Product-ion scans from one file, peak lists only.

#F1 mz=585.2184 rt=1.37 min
150.031 11
165.055 100
180.042 3
195.065 64
215.187 3
314.114 3
329.139 26
397.355 2
508.696 2

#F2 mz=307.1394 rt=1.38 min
64.919 10
102.955 22
214.925 100
299.024 11

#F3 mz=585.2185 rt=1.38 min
71.055 8
122.036 9
149.024 50
150.031 100
165.055 15
304.284 7

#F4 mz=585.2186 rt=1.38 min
90.948 8
150.031 44
165.054 100
250.096 7
262.030 8
304.299 11
314.117 8
523.891 7
548.328 7

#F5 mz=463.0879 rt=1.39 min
107.012 9
125.023 86
145.028 8
147.008 11
148.015 9
149.023 46
151.003 100
187.039 10
193.013 37
283.025 36
301.034 9
340.881 6
351.130 7
447.836 8

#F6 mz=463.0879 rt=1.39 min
125.023 100
149.022 17
151.002 73
193.014 50
229.051 14
283.025 59
301.036 99

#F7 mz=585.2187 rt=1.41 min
108.945 17
150.031 23
165.054 100
376.697 18
551.207 19
580.328 20

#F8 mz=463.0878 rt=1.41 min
107.013 18
125.023 100
136.909 8
148.015 13
149.023 39
151.002 100
160.020 8
187.040 11
193.012 42
283.024 44
453.019 8

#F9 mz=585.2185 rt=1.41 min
75.043 27
149.023 53
150.031 100
195.216 27
217.778 29
222.193 30
237.869 29
464.848 29

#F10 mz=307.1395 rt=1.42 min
55.325 8
62.339 7
70.581 7
112.487 8
121.570 7
214.926 100
217.321 8
221.326 12

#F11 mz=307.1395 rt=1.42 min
53.981 12
102.956 35
159.836 16
214.926 100
260.932 80

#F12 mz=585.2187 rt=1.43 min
55.051 21
165.055 100
175.878 27
195.065 36
279.947 27
325.872 23

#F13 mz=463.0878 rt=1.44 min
50.976 7
125.023 51
149.023 30
151.002 75
193.014 30
229.049 13
283.025 48
301.035 100

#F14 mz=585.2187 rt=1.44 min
98.086 78
111.143 78
150.031 81
174.865 71
225.778 100
234.232 76

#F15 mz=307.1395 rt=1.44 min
54.130 7
214.926 100

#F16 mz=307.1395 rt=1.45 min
54.999 13
102.955 27
214.926 100
216.941 18
232.867 16
241.857 14
260.932 53

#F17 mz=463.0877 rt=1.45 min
79.064 10
93.901 11
107.012 12
125.023 91
149.023 47
151.002 100
193.014 51
283.024 43

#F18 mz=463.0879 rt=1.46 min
55.964 21
57.033 34
63.023 22
65.002 100
83.012 40
107.012 46
121.028 44
125.024 37
146.959 29
147.007 38
148.015 48
149.024 76
193.013 33

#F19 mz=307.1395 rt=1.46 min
102.955 30
214.925 100
216.941 26
260.932 92

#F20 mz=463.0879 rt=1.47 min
58.067 11
92.004 12
125.023 100
146.937 13
149.023 23
151.003 93
193.013 47
215.059 66
215.085 46
229.048 16
283.023 51
301.034 93
304.278 14
441.991 13

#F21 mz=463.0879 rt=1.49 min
92.964 11
101.023 11
112.073 11
125.023 100
146.937 11
149.023 14
151.002 67
193.013 37
205.865 10
229.051 12
283.024 52
297.201 11
301.034 84
304.280 14

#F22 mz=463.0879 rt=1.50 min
100.858 12
115.962 12
125.023 100
149.023 45
150.112 11
151.003 86
174.955 12
193.014 19
283.025 27

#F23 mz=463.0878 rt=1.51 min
65.002 26
83.013 24
102.947 24
107.012 67
125.023 85
135.867 20
147.007 65
148.016 32
149.023 89
151.003 100
248.123 20
248.226 24
283.024 28
309.180 19

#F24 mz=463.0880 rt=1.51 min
50.977 11
59.038 10
63.038 11
71.013 12
125.023 100
149.023 19
151.003 77
188.814 12
193.013 22
283.024 53
301.033 90
304.026 12
304.283 13

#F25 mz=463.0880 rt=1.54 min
54.054 10
71.012 23
101.023 12
116.900 10
125.023 100
149.023 16
151.002 65
193.012 23
283.024 42
301.034 97
341.918 12

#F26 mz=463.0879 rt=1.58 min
51.943 49
59.013 57
65.002 52
125.023 59
147.007 67
149.024 100
155.037 49

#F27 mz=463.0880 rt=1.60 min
59.013 19
71.012 16
73.047 11
125.023 73
146.938 15
149.023 25
151.002 100
153.143 12
163.061 12
178.996 13
193.013 25
283.025 51
314.168 13

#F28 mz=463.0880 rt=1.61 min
89.125 12
125.023 87
134.888 11
149.024 15
151.003 68
174.954 14
178.998 25
193.013 25
203.015 11
229.049 11
283.026 24
301.033 100
304.284 12
409.472 13

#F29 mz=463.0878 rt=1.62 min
65.002 75
107.013 81
147.007 75
148.015 67
149.023 100
151.002 90
193.017 55
259.130 56

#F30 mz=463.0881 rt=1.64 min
125.023 75
146.937 14
151.003 51
283.024 17
301.035 100
304.283 15
371.345 13

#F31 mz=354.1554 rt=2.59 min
91.995 2
124.981 2
264.088 5
265.091 32
279.111 21
280.114 100
294.135 4
295.137 51

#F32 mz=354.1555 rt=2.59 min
130.085 2
236.094 2
237.096 3
264.087 29
265.091 100
279.111 12
280.114 69
295.136 4

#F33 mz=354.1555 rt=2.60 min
119.013 25
120.016 16
147.008 76
148.011 48
164.010 6
165.019 5
210.097 4
215.101 4
236.092 32
237.096 62
238.192 4
264.088 29
265.090 100
294.675 4

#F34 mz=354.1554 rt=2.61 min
86.104 3
264.087 8
265.091 29
279.111 22
280.114 100
294.135 9
295.138 57

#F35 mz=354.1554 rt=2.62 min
93.033 5
119.012 27
120.016 14
137.022 5
138.026 6
147.007 67
148.011 59
149.023 6
164.011 5
165.016 7
236.091 35
237.096 74
264.089 34
265.091 100

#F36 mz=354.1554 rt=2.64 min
93.033 6
119.013 28
120.016 21
122.032 4
147.007 69
148.011 51
165.016 6
173.213 5
176.006 4
221.282 5
236.092 23
237.096 93
264.087 37
265.091 100

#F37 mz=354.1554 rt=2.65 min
112.895 2
264.087 5
265.091 28
279.110 27
280.114 100
294.136 5
295.138 64

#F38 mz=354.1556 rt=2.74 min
99.981 9
104.093 9
225.003 9
265.093 12
279.110 17
280.115 100
295.139 63

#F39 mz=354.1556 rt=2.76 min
147.008 29
148.011 37
221.282 27
237.096 28
264.091 29
265.090 100
293.096 23

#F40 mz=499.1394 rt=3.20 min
93.033 92
180.058 5
181.064 5
197.061 5
205.065 100
221.097 31
221.281 4
231.082 10
245.097 17
247.077 18
273.092 9
275.071 5
288.080 25
289.087 49

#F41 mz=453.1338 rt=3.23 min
93.033 100
180.057 8
181.064 7
205.065 96
221.096 25
231.080 12
244.088 7
245.096 13
247.076 21
271.077 7
273.091 10
275.072 10
288.079 29
289.087 30

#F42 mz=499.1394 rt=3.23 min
93.033 8
265.050 3
289.087 100
291.103 3
315.102 3
317.081 3
341.082 2
359.092 97

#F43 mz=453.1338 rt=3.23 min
93.033 11
265.051 5
266.059 2
289.087 100
291.102 5
315.102 5
317.081 7
331.097 4
341.081 5
359.092 64

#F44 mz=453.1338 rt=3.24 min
93.033 27
205.065 8
221.097 5
245.097 5
247.076 8
265.050 6
273.092 7
289.087 100
291.102 11
315.102 7
317.082 10
331.097 6
341.082 8
359.092 19

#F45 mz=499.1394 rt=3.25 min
93.033 9
289.087 100
359.092 92

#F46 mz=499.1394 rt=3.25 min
93.033 100
205.065 94
215.756 17
221.097 27
244.091 5
245.097 18
247.076 29
263.103 4
273.093 8
275.072 13
288.079 30
289.087 48
327.324 4
414.297 5

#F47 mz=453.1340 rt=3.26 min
93.033 12
265.051 5
273.091 2
289.087 100
291.102 7
313.087 2
315.103 4
317.082 5
331.097 3
341.081 5
359.092 64

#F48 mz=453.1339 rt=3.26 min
93.033 24
205.065 8
221.096 6
245.096 4
247.076 9
265.050 7
273.092 8
289.087 100
291.102 11
315.102 7
317.082 11
331.098 5
341.081 5
359.092 17

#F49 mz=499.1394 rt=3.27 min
93.033 10
265.051 2
289.087 100
341.081 2
359.092 95

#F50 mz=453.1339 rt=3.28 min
93.033 10
253.050 2
265.050 5
273.091 2
289.087 100
291.102 6
315.104 5
317.082 5
331.097 4
341.083 6
359.092 66

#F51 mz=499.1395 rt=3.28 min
50.048 6
93.033 100
180.055 8
181.064 6
205.065 82
221.096 32
245.097 12
246.068 6
247.075 23
271.075 6
275.070 7
288.078 28
289.086 59
447.451 6

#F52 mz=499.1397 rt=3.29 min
93.033 10
265.050 3
289.087 100
331.094 2
359.092 99
359.144 2

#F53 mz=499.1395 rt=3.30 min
93.033 9
265.050 3
289.050 3
289.087 100
291.103 3
304.289 2
359.092 80

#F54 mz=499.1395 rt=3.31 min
93.033 100
105.102 9
121.960 8
190.976 8
205.065 84
215.759 32
221.097 29
225.058 8
231.081 8
245.095 9
247.078 12
288.078 12
289.087 53
304.273 10

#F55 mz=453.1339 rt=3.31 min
93.033 100
181.065 4
197.060 4
205.065 97
221.096 29
231.082 5
245.096 12
247.076 19
271.077 4
273.092 12
275.071 5
288.079 30
289.086 33
313.089 10

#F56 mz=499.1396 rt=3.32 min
93.033 20
116.061 2
215.757 14
247.075 3
265.050 5
273.090 3
289.087 100
291.101 9
315.102 4
317.081 9
331.097 3
341.079 3
359.091 35
472.132 2

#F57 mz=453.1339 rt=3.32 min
93.033 23
205.064 9
221.097 5
247.076 8
265.051 7
273.092 5
275.072 5
289.087 100
291.103 10
315.103 6
317.082 10
331.097 5
341.083 7
359.093 18

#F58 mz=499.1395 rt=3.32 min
93.033 11
212.147 2
265.051 3
289.087 91
289.122 4
315.104 3
359.092 100

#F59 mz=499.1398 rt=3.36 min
53.990 10
93.033 84
199.205 12
205.065 100
215.763 32
231.081 13
245.097 15
289.087 48
464.258 12

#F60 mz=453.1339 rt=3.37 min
93.033 10
265.051 5
289.050 3
289.087 100
291.101 5
315.103 3
317.081 6
331.097 2
341.082 5
359.092 65
